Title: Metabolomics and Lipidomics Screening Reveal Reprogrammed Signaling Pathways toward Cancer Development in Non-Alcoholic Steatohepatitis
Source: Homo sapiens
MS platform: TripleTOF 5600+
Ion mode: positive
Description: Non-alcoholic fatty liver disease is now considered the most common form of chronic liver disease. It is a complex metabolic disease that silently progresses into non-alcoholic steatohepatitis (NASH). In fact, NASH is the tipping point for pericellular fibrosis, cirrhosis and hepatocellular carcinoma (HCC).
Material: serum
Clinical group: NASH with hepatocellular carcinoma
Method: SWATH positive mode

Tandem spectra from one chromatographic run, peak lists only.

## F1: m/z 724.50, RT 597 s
# mz I(rel)
133.0843 0.15
177.1072 0.10
699.7855 0.10
701.3742 1.00
702.3707 0.34
703.3696 0.21
707.4319 0.30
708.4300 0.20
710.2947 0.13
713.3359 0.21
715.3525 0.30
716.3613 0.19
717.3591 0.29
721.2834 0.10

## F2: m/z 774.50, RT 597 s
# mz I(rel)
133.0850 0.27
753.3273 0.31
757.3561 0.47
759.2374 0.28
759.3790 1.00
759.8681 0.40
760.4289 0.92
760.9658 0.52
761.4117 0.60
762.3889 0.39
770.9283 0.34
771.4358 0.49
771.9125 0.27
772.9087 0.31

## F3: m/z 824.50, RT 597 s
# mz I(rel)
795.9926 0.27
803.3993 1.00
803.9098 0.72
804.4116 0.39
804.4973 0.59
804.9105 0.25
805.0023 0.38
805.4351 0.32
806.4431 0.34
814.9539 0.50
815.4540 0.58
815.9451 0.51
817.9642 0.28
818.4445 0.28

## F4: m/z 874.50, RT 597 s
# mz I(rel)
851.4656 0.37
852.4799 0.31
858.9877 0.48
859.4884 0.70
859.9798 0.39
861.3215 0.32
861.4770 0.41
861.9732 0.37
862.4724 0.38
868.5002 0.34
869.4374 1.00
869.9392 0.55
870.4542 0.67
871.4177 0.32

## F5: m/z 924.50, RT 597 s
# mz I(rel)
901.7703 0.98
902.5097 0.85
903.0021 0.93
904.5631 0.87
905.5082 1.00
908.8104 0.84
911.5278 0.85
912.3412 0.73
913.4623 0.98
913.9549 0.99
914.4619 0.75
914.8126 0.72
916.5532 0.79
918.5259 0.82

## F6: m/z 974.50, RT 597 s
# mz I(rel)
951.2865 0.63
957.0621 0.53
957.5341 0.58
958.3574 0.65
962.5435 0.81
963.8333 0.61
964.0883 0.76
964.3544 0.96
964.8555 1.00
965.3328 0.61
967.8550 0.69
971.0967 0.71
971.3514 0.65
972.5378 0.59

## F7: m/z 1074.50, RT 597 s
# mz I(rel)
1050.8212 0.52
1051.3259 0.67
1051.5714 0.64
1054.5687 0.60
1054.8267 0.85
1055.0834 0.99
1055.3287 1.00
1055.5830 0.74
1055.8252 0.54
1059.8120 0.49
1060.3173 0.52
1060.5756 0.55
1060.8119 0.65
1065.5582 0.59

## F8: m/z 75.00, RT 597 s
# mz I(rel)
50.0134 0.02
51.0228 0.04
53.0021 0.07
53.0396 0.06
56.0479 0.05
59.0499 1.00
60.0549 0.05
60.0812 0.11
61.0368 0.20
65.0411 0.05
69.0437 0.15
70.0640 0.02
72.0811 0.08
73.0658 0.02

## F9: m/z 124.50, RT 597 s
# mz I(rel)
58.0647 0.70
59.0491 0.36
59.0720 0.21
65.0391 0.16
69.0706 0.10
72.0802 0.10
73.0644 0.14
77.0376 0.21
79.0529 0.11
91.0529 0.16
117.0685 0.11
118.0863 1.00
121.0290 0.12
122.0947 0.14

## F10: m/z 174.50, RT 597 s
# mz I(rel)
67.0531 0.31
81.0688 0.33
91.0542 0.31
105.0668 0.46
118.0834 0.32
128.0601 0.31
130.0646 0.44
133.0600 0.31
135.0433 0.50
136.0856 0.32
146.0597 0.62
148.0719 0.32
149.0207 1.00
162.1109 0.70

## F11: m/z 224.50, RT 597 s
# mz I(rel)
73.0640 0.27
145.1001 0.28
149.0206 0.90
159.0646 0.42
160.9886 0.48
165.0521 0.27
167.0688 0.27
205.1576 1.00
206.1618 0.26
215.1291 0.54
217.1022 0.29
218.2106 0.47
219.1767 0.33
220.1806 0.40

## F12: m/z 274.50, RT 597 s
# mz I(rel)
57.0694 0.03
85.0288 0.32
121.0292 0.05
144.1035 0.03
149.0241 1.00
150.0278 0.14
160.9932 0.04
199.1225 0.04
205.0889 0.07
227.1267 0.21
228.1250 0.03
252.1640 0.05
255.1143 0.19
257.1327 0.04

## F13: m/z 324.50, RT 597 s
# mz I(rel)
198.0840 0.07
199.1122 0.08
210.0918 0.12
212.0942 0.13
227.1173 0.28
228.1188 0.07
239.0864 0.07
240.0872 0.15
241.0939 0.09
255.1124 1.00
256.1164 0.24
283.1056 0.11
301.1190 0.71
302.1207 0.20

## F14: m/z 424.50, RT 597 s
# mz I(rel)
133.0852 0.19
185.1181 0.17
201.1105 0.22
221.0835 0.22
295.1021 0.20
377.1176 0.23
393.0763 0.18
400.2838 0.18
402.2615 0.37
403.1491 0.20
409.0546 1.00
409.1864 0.18
417.2029 0.17
421.1638 0.27

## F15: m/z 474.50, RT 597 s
# mz I(rel)
89.0599 0.34
133.0867 0.53
147.0666 0.32
207.0317 0.31
221.0875 0.32
341.0180 1.00
393.0837 0.42
429.0880 0.58
430.0887 0.34
445.1199 0.81
446.1207 0.41
453.1520 0.35
453.2141 0.30
465.2510 0.32

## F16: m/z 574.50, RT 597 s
# mz I(rel)
89.0599 0.55
133.0857 1.00
177.1125 0.57
551.3334 0.52
551.6777 0.26
557.0211 0.33
557.3491 0.33
560.3312 0.42
563.2551 0.24
564.3501 0.30
566.0202 0.25
567.2848 0.23
568.2842 0.24
571.6930 0.31

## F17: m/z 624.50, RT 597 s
# mz I(rel)
133.0854 0.36
203.0011 0.37
221.0799 0.48
271.0246 0.36
301.0359 0.75
355.0681 0.66
554.1856 0.51
604.3547 0.38
610.1848 1.00
611.1772 0.56
612.1815 0.50
613.3243 0.34
619.3755 0.37
620.3859 0.37

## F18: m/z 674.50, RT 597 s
# mz I(rel)
301.0367 0.66
355.0584 0.32
554.1816 0.34
575.1140 0.29
651.3021 0.28
652.4067 0.25
655.3532 0.25
657.3391 1.00
658.3437 0.36
663.4087 0.86
664.4072 0.28
669.3073 0.40
671.3256 0.42
672.3124 0.27

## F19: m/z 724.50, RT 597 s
# mz I(rel)
133.0858 0.21
177.1123 0.12
701.3759 1.00
702.3777 0.45
703.3831 0.21
707.4366 0.26
708.4409 0.23
713.3406 0.24
715.3523 0.37
716.4293 0.16
717.3782 0.24
717.4369 0.12
720.4040 0.13
722.3668 0.12

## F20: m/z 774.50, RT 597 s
# mz I(rel)
133.0858 0.40
752.4518 0.66
757.3567 0.60
759.3802 1.00
759.8897 0.48
760.3917 0.40
760.4632 0.92
760.9703 0.79
761.3949 0.70
762.4175 0.74
769.3090 0.48
770.9376 0.69
771.4242 0.74
771.9181 0.40

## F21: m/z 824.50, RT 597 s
# mz I(rel)
801.3992 0.28
803.4045 1.00
803.9051 0.50
804.4174 0.66
804.4945 0.58
804.9824 0.53
805.4410 0.71
806.4219 0.49
814.9593 0.63
815.4513 0.58
815.9633 0.30
816.4806 0.45
817.9430 0.30
818.4930 0.27

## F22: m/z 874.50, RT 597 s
# mz I(rel)
851.4832 0.31
855.3282 0.29
858.9887 0.68
859.4766 0.43
860.5079 0.58
860.7416 0.25
861.4523 0.27
862.4851 0.31
865.3395 0.26
867.3803 0.27
869.4398 0.89
869.9400 1.00
870.4482 0.68
870.9451 0.36

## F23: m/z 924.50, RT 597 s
# mz I(rel)
903.0131 0.46
903.4963 0.75
904.3584 0.74
904.5608 0.58
904.8138 0.41
906.4879 0.42
907.5426 0.39
909.5563 0.40
913.3430 0.57
913.4738 1.00
913.9824 0.64
914.4678 0.61
917.7619 0.39
922.0399 0.40

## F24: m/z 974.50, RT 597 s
# mz I(rel)
953.5655 0.68
954.5609 0.69
955.1845 0.70
955.3491 0.78
956.5563 1.00
959.3400 0.63
960.3409 0.86
964.5947 0.68
965.2277 0.82
967.0989 0.65
968.0995 0.65
969.3955 0.79
971.3533 0.70
971.8480 0.61

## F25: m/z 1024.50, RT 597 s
# mz I(rel)
1003.5773 0.92
1009.3406 0.89
1013.5811 0.76
1020.1418 0.89
1020.6199 1.00
1021.5632 0.89
1022.8151 0.80

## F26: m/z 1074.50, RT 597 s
# mz I(rel)
1050.8134 0.65
1051.0684 0.55
1051.3252 0.61
1051.5804 0.59
1051.8337 0.49
1054.5681 0.68
1054.8285 0.83
1055.0803 1.00
1055.3276 0.67
1055.5828 0.80
1060.8173 0.57
1064.5601 0.68
1065.3190 0.52
1065.5626 0.57

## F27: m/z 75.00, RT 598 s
# mz I(rel)
50.0142 0.02
51.0225 0.03
53.0021 0.13
56.0527 0.05
59.0494 1.00
60.0466 0.11
60.0815 0.07
61.0362 0.14
63.9995 0.04
65.0385 0.05
68.0497 0.02
69.0432 0.13
70.0654 0.12
72.0808 0.10

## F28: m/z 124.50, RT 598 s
# mz I(rel)
55.0528 0.12
56.0496 0.11
58.0639 0.78
59.0487 0.32
59.0714 0.23
65.0374 0.24
72.0798 0.21
73.0646 0.17
77.0388 0.15
91.0524 0.15
93.0551 0.12
118.0842 1.00
119.0848 0.21
121.0266 0.13

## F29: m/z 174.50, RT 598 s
# mz I(rel)
59.0489 0.43
77.0395 0.40
91.0535 0.48
130.0669 0.42
133.0656 0.39
135.0449 0.57
135.1063 0.40
146.0595 0.70
149.0219 1.00
150.0285 0.45
157.0916 0.41
160.0917 0.45
162.1140 0.80
163.0393 0.49

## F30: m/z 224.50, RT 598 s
# mz I(rel)
73.0633 0.39
121.0637 0.31
149.0233 0.78
159.0677 0.30
160.9916 0.29
165.0547 0.33
167.0726 0.31
177.1285 0.23
201.0942 0.22
205.1602 1.00
207.1637 0.27
215.1279 0.56
218.2112 0.91
220.1812 0.43
